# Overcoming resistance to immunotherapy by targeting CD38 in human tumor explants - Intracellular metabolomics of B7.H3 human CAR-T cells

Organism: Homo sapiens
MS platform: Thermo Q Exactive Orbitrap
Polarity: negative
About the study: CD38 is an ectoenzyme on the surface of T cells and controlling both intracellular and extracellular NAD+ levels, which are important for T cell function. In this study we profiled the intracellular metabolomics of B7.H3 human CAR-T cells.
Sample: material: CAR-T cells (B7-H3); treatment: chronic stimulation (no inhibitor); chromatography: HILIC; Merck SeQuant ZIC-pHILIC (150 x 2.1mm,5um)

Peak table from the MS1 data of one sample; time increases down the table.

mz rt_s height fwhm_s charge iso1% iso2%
155.035 533 3.4e5 7 - - -
318.068 533 3.2e5 6 - - -
407.083 533 3.2e5 7 - - -
303.035 533 3.1e5 8 - - -
243.050 533 3.0e5 9 - - -
279.052 533 2.8e5 17 - - -
294.178 533 2.8e5 38 - - -
173.045 533 2.7e5 11 - - -
349.058 533 2.5e5 7 - - -
359.061 533 2.3e5 10 - - -
229.082 533 2.3e5 10 - - -
129.055 533 2.1e5 28 - - -
205.035 533 1.5e5 9 - - -
348.073 534 8.9e5 6 - - -
336.109 534 8.6e5 6 - - -
154.014 534 6.8e5 15 - - -
184.985 534 5.6e5 10 - - -
347.042 534 3.9e5 8 - - -
405.095 534 3.9e5 8 - - -
341.027 534 3.8e5 7 - - -
364.068 534 3.2e5 11 - - -
355.051 534 3.0e5 5 - - -
189.003 534 2.9e5 6 - - -
84.951 534 2.8e5 5 - - -
242.961 534 1.9e5 8 - - -
256.045 534 1.7e5 9 - - -
302.100 534 1.6e5 6 - - -
308.066 535 1.3e6 14 - - -
179.019 535 6.6e5 13 - - -
319.047 535 5.5e5 6 - - -
196.025 535 5.4e5 9 - - -
329.072 535 5.0e5 15 - - -
397.109 535 4.7e5 7 - - -
449.121 535 2.8e5 15 - - -
241.071 535 1.6e5 9 - - -
230.019 535 1.6e5 8 - - -
134.894 537 1.4e6 10 - - -
226.048 537 1.1e6 9 - - -
164.982 537 4.5e5 9 - - -
136.891 537 4.1e5 9 - - -
228.964 537 4.1e5 5 - - -
327.056 537 3.2e5 10 - - -
125.001 537 2.8e5 7 - - -
100.004 537 2.5e5 11 - - -
428.109 537 2.3e5 6 - - -
224.995 538 1.2e6 5 - - -
132.867 538 1.1e6 20 - - -
357.067 538 9.7e5 14 - - -
164.836 538 9.6e5 11 - - -
345.067 538 8.7e5 10 - - -
152.995 538 7.5e5 10 - - -
134.865 538 7.4e5 16 - - -
192.988 538 6.6e5 7 - - -
74.962 538 5.7e5 5 - - -
165.051 538 5.7e5 13 - - -
201.801 538 4.3e5 5 - - -
195.050 538 3.6e5 14 - - -
263.021 538 2.9e5 10 - - -
109.040 538 2.9e5 45 - - -
270.013 538 2.8e5 16 - - -
372.988 538 1.6e5 15 - - -
257.077 539 3.8e5 17 - - -
181.027 539 3.7e5 8 - - -
411.028 539 3.7e5 8 - - -
235.093 539 3.6e5 13 - - -
610.174 539 3.1e5 6 - - -
248.973 539 2.5e5 15 - - -
271.010 539 2.4e5 17 - - -
149.994 539 1.9e5 28 - - -
274.037 539 1.7e5 10 - - -
382.067 539 1.5e5 10 - - -
84.770 540 5.3e5 9 - - -
190.040 540 4.3e5 14 - - -
369.044 540 4.2e5 10 - - -
157.123 540 3.3e5 102 - - -
434.187 540 2.7e5 7 - - -
417.050 540 2.6e5 10 - - -
75.007 540 1.8e5 9 - - -
225.007 540 1.8e5 10 - - -
373.044 541 1.1e6 9 - - -
334.058 541 6.4e5 11 - - -
169.061 541 4.4e5 17 - - -
301.067 541 4.4e5 23 - - -
468.116 541 2.9e5 13 - - -
457.044 541 2.3e5 6 - - -
202.996 541 2.2e5 14 - - -
317.051 541 2.1e5 27 - - -
271.017 541 2.0e5 11 - - -
93.034 541 2.0e5 24 - - -
120.070 541 1.7e5 25 - - -
101.004 541 1.6e5 8 - - -
165.063 542 5.2e5 9 - - -
541.098 542 5.1e5 8 - - -
137.035 542 3.6e5 18 - - -
428.094 542 3.3e5 14 - - -
339.144 542 3.0e5 8 - - -
513.106 542 2.9e5 6 - - -
402.115 542 2.1e5 8 - - -
205.020 542 1.7e5 7 - - -
206.996 542 1.5e5 9 - - -
161.045 543 5.1e5 23 - - -
265.037 543 4.9e5 14 - - -
165.098 543 4.3e5 6 - - -
361.055 543 3.6e5 9 - - -
219.175 543 3.4e5 522 - - -
115.040 543 2.7e5 36 - - -
168.048 543 2.6e5 13 - - -
549.084 543 1.6e5 6 - - -
290.099 543 1.5e5 22 - - -
268.017 545 1.5e6 20 - - -
443.047 545 1.0e6 14 - - -
352.056 545 7.9e5 15 - - -
306.051 545 5.3e5 9 - - -
325.058 545 4.8e5 13 - - -
442.051 545 4.4e5 14 - - -
409.079 545 3.5e5 11 - - -
375.052 545 2.9e5 6 - - -
115.076 545 2.9e5 180 - - -
479.084 545 2.7e5 13 - - -
293.068 545 2.7e5 17 - - -
380.063 545 2.4e5 14 - - -
381.084 546 1.3e6 7 - - -
383.063 546 6.5e5 11 - - -
151.051 546 4.9e5 13 - - -
380.088 546 3.8e5 8 - - -
364.005 546 3.4e5 10 - - -
419.063 546 2.5e5 8 - - -
497.094 546 2.4e5 11 - - -
411.095 546 2.0e5 14 - - -
299.051 546 1.7e5 10 - - -
520.028 546 1.7e5 5 - - -
183.077 546 1.5e5 8 - - -
451.089 546 1.5e5 5 - - -
365.002 547 1.2e6 12 - - -
449.077 547 3.9e5 7 - - -
330.051 547 3.1e5 12 - - -
521.024 547 3.0e5 6 - - -
377.053 547 2.7e5 8 - - -
171.041 547 2.6e5 18 - - -
382.079 547 2.3e5 8 - - -
295.042 547 2.2e5 10 - - -
367.069 547 1.9e5 10 - - -
355.093 547 1.7e5 6 - - -
300.083 547 1.7e5 13 - - -
131.035 547 1.6e5 64 - - -
206.030 547 1.5e5 19 - - -
331.047 548 1.2e6 12 1 18 -
249.025 548 1.1e6 14 - - -
155.994 548 9.8e5 12 - - -
345.995 548 7.6e5 8 - - -
179.056 548 4.8e5 16 - - -
283.029 548 3.8e5 12 - - -
424.968 548 3.6e5 8 - - -
351.093 548 3.2e5 8 - - -
170.833 548 2.9e5 8 - - -
221.056 548 2.2e5 13 - - -
242.030 548 1.9e5 13 - - -
229.046 548 1.7e5 9 - - -
216.051 548 1.6e5 13 - - -
207.051 548 1.5e5 12 - - -
335.061 549 1.3e6 12 - - -
265.056 549 4.3e5 16 - - -
361.007 549 3.1e5 10 - - -
409.025 549 2.7e5 10 - - -
194.905 549 2.6e5 9 - - -
351.073 549 2.6e5 10 - - -
172.830 549 2.1e5 6 - - -
282.993 549 2.1e5 15 - - -
287.040 549 1.9e5 15 - - -
168.836 549 1.9e5 8 - - -
257.030 549 1.6e5 14 - - -
147.018 549 1.6e5 14 - - -
403.051 549 1.5e5 15 - - -
291.072 549 1.4e5 14 - - -
435.077 550 1.2e6 14 1 20 -
203.019 550 1.1e6 10 - - -
208.934 550 7.5e5 9 - - -
377.072 550 4.1e5 13 1 30 87
210.931 550 3.2e5 9 - - -
343.030 550 2.3e5 12 - - -
367.105 550 2.0e5 8 - - -
223.045 550 1.9e5 20 - - -
286.911 550 1.8e5 12 - - -
427.035 550 1.5e5 10 - - -
174.012 551 2.3e5 15 - - -
362.986 551 2.0e5 10 - - -
360.971 551 1.8e5 10 - - -
336.898 551 1.7e5 13 - - -
258.920 553 3.7e5 17 - - -
168.043 553 3.5e5 10 - - -
333.046 553 2.2e5 15 - - -
291.035 553 2.1e5 19 - - -
249.061 553 1.8e5 14 - - -
285.025 553 1.7e5 15 - - -
130.014 553 1.6e5 43 - - -
321.080 554 9.4e5 15 1 11 -
166.054 554 8.8e5 180 - - -
395.083 554 5.1e5 12 - - -
390.981 554 4.8e5 10 - - -
118.051 554 3.5e5 13 - - -
325.125 554 2.6e5 6 - - -
491.084 554 2.2e5 13 - - -
314.965 554 2.1e5 12 - - -
205.035 554 2.0e5 15 - - -
276.931 554 1.8e5 16 - - -
289.067 554 1.7e5 22 - - -
197.958 554 1.7e5 21 - - -
353.036 554 1.6e5 23 - - -
248.077 554 1.6e5 17 - - -
389.985 554 1.5e5 9 - - -
162.960 554 1.4e5 19 - - -
372.970 555 4.6e5 10 - - -
363.056 555 3.5e5 12 - - -
364.985 555 2.7e5 8 - - -
332.975 555 2.0e5 9 - - -
243.062 555 1.9e5 13 - - -
319.028 555 1.6e5 13 - - -
165.019 556 1.5e6 13 1 10 -
121.029 556 7.2e5 16 - - -
313.112 556 4.2e5 6 - - -
294.993 556 3.9e5 14 - - -
199.036 556 3.4e5 8 - - -
349.077 556 3.2e5 12 - - -
405.067 556 2.3e5 13 - - -
207.036 556 2.1e5 8 - - -
174.954 556 1.7e5 20 - - -
304.067 556 1.7e5 17 - - -
239.139 556 1.7e5 29 - - -
262.064 556 1.4e5 13 - - -
230.066 557 1.1e6 9 1 10 -
188.020 557 6.5e5 13 - - -
307.078 557 4.0e5 10 - - -
108.012 557 2.7e5 10 - - -
371.046 557 2.1e5 10 - - -
217.082 557 1.7e5 22 - - -
127.051 558 1.3e6 10 1 8 -
383.046 558 1.1e6 14 1 17 -
292.058 558 6.5e5 8 - - -
126.019 558 3.1e5 25 - - -
372.107 558 2.2e5 7 - - -
419.956 558 2.0e5 7 - - -
297.972 558 1.5e5 6 - - -
337.041 560 1.1e6 51 1 13 -
121.040 560 9.0e5 16 - - -
195.051 560 6.7e5 9 - - -
218.066 560 3.5e5 10 - - -
307.030 560 2.2e5 39 - - -
102.027 560 1.8e5 15 - - -
338.016 560 1.7e5 7 - - -
173.045 560 1.4e5 16 - - -
341.072 561 5.4e5 13 - - -
130.998 561 4.0e5 24 - - -
787.119 561 3.4e5 8 1 28 -
124.002 561 3.3e5 6 - - -
286.977 561 2.4e5 10 - - -
272.999 561 2.2e5 12 - - -
189.040 561 1.8e5 15 - - -
214.048 562 3.6e5 12 - - -
391.051 563 7.9e5 12 - - -
249.021 563 7.1e5 13 - - -
418.000 563 3.7e5 7 - - -
175.002 563 2.6e5 14 - - -
329.031 563 2.1e5 13 - - -
394.062 563 1.9e5 24 - - -
139.975 563 1.7e5 97 - - -
543.014 563 1.6e5 7 - - -
210.982 563 1.6e5 8 - - -
299.031 563 1.6e5 7 - - -
175.013 564 1.0e6 13 - - -
321.013 564 7.4e5 13 - - -
189.003 564 6.4e5 22 - - -
319.047 564 5.5e5 13 - - -
125.006 564 4.9e5 12 - - -
355.051 564 3.3e5 31 - - -
79.957 564 3.2e5 12 - - -
325.041 564 3.1e5 12 - - -
347.025 564 2.9e5 20 - - -
175.044 564 2.9e5 14 - - -
499.050 564 2.7e5 6 - - -
80.965 564 2.7e5 123 - - -
521.032 564 2.6e5 8 - - -
266.030 564 2.3e5 12 - - -
345.027 564 2.3e5 13 - - -
401.053 564 1.8e5 10 - - -
211.001 564 1.8e5 12 - - -
102.019 564 1.8e5 28 - - -
135.971 564 1.6e5 103 - - -
174.962 565 7.5e5 7 - - -
365.036 565 6.5e5 16 - - -
174.998 565 6.1e5 12 - - -
200.024 565 4.8e5 12 - - -
124.002 565 4.4e5 10 - - -
348.062 565 4.4e5 13 - - -
163.999 565 3.8e5 14 - - -
429.047 565 3.6e5 13 - - -
469.017 565 3.4e5 10 - - -
357.026 565 2.9e5 10 - - -
336.057 565 2.3e5 24 - - -
125.900 565 2.2e5 23 - - -
254.015 565 1.5e5 30 - - -
222.043 567 9.2e5 10 - - -
113.035 567 7.4e5 8 - - -
437.019 567 7.1e5 8 - - -
346.046 567 5.7e5 8 - - -
112.988 567 5.2e5 8 - - -
123.902 567 5.0e5 65 - - -
546.109 567 4.4e5 10 - - -
333.027 567 4.0e5 20 - - -
125.004 567 3.4e5 6 - - -
143.107 567 3.2e5 34 - - -
404.013 567 2.8e5 13 - - -
391.032 567 2.7e5 10 - - -
507.079 567 2.7e5 10 - - -
436.023 567 2.6e5 8 - - -
364.041 567 2.5e5 14 - - -
411.078 567 2.4e5 18 - - -
344.043 567 2.2e5 12 - - -
392.052 567 1.9e5 12 - - -
318.050 567 1.7e5 13 - - -
256.236 567 1.6e5 7 - - -
337.995 567 1.6e5 10 - - -
462.019 567 1.5e5 9 - - -
387.037 567 1.4e5 9 - - -
272.007 567 1.4e5 9 - - -
278.001 568 1.0e6 14 - - -
253.001 568 9.6e5 14 - - -
113.024 568 8.4e5 17 - - -
350.048 568 3.8e5 10 - - -
369.056 568 3.7e5 27 - - -
361.021 568 3.7e5 7 - - -
393.048 568 3.6e5 12 - - -
234.991 568 3.2e5 14 - - -
278.051 568 2.7e5 9 - - -
463.016 568 2.5e5 13 - - -
266.087 568 2.1e5 18 - - -
393.012 568 2.1e5 12 - - -
327.056 568 1.8e5 21 - - -
139.051 568 1.5e5 15 - - -
393.067 568 1.5e5 27 - - -
373.038 569 1.3e6 12 - - -
356.975 569 9.1e5 22 1 19 -
197.006 569 9.0e5 14 - - -
163.112 569 3.8e5 461 - - -
122.975 569 2.7e5 15 - - -
374.053 569 2.4e5 14 - - -
355.979 569 2.3e5 22 - - -
389.012 569 2.2e5 12 - - -
110.072 569 2.2e5 10 - - -
334.045 569 2.0e5 10 - - -
265.019 569 1.8e5 27 - - -
386.087 569 1.7e5 9 - - -
309.046 570 6.7e5 25 - - -
175.088 570 6.4e5 9 - - -
372.030 570 3.6e5 8 - - -
520.034 570 2.6e5 9 - - -
443.077 570 2.2e5 9 - - -
506.038 570 2.0e5 8 - - -
277.990 570 1.7e5 14 - - -
445.090 571 1.9e5 8 - - -
349.041 572 5.7e5 28 - - -
169.061 572 1.5e5 6 - - -
175.018 573 1.2e6 3 - - -
161.045 573 1.1e6 13 - - -
188.056 573 3.5e5 13 - - -
86.025 573 3.1e5 16 - - -
87.045 573 1.6e5 100 - - -
338.044 573 1.6e5 34 - - -
254.990 575 2.3e5 9 - - -
151.024 575 1.8e5 39 - - -
185.056 576 3.0e5 16 - - -
225.099 576 2.4e5 10 - - -
385.062 577 1.0e6 21 1 13 -
257.077 577 6.3e5 12 - - -
366.067 577 2.0e5 27 - - -
227.067 577 1.9e5 15 - - -
135.056 577 1.8e5 54 - - -
133.014 578 1.5e6 45 - - -
275.088 578 9.4e5 23 1 14 -
251.040 578 6.1e5 28 - - -
301.067 578 4.3e5 15 - - -
157.014 578 3.6e5 36 - - -
229.046 578 3.1e5 13 - - -
122.967 578 1.9e5 25 - - -
125.035 578 1.8e5 21 - - -
257.030 579 5.9e5 14 1 17 -
100.985 580 1.0e6 185 - - -
167.046 580 4.4e5 23 1 21 -
291.071 580 3.2e5 14 - - -
276.931 580 2.6e5 14 - - -
134.047 580 2.5e5 14 - - -
162.960 580 2.2e5 12 - - -
177.040 580 2.0e5 14 - - -
194.045 580 1.8e5 12 - - -
170.009 580 1.5e5 22 - - -
328.058 582 5.6e5 12 - - -
272.088 582 2.6e5 17 - - -
152.534 582 2.6e5 13 - - -
336.898 582 2.5e5 17 - - -
298.913 582 1.9e5 12 - - -
183.077 582 1.6e5 23 - - -
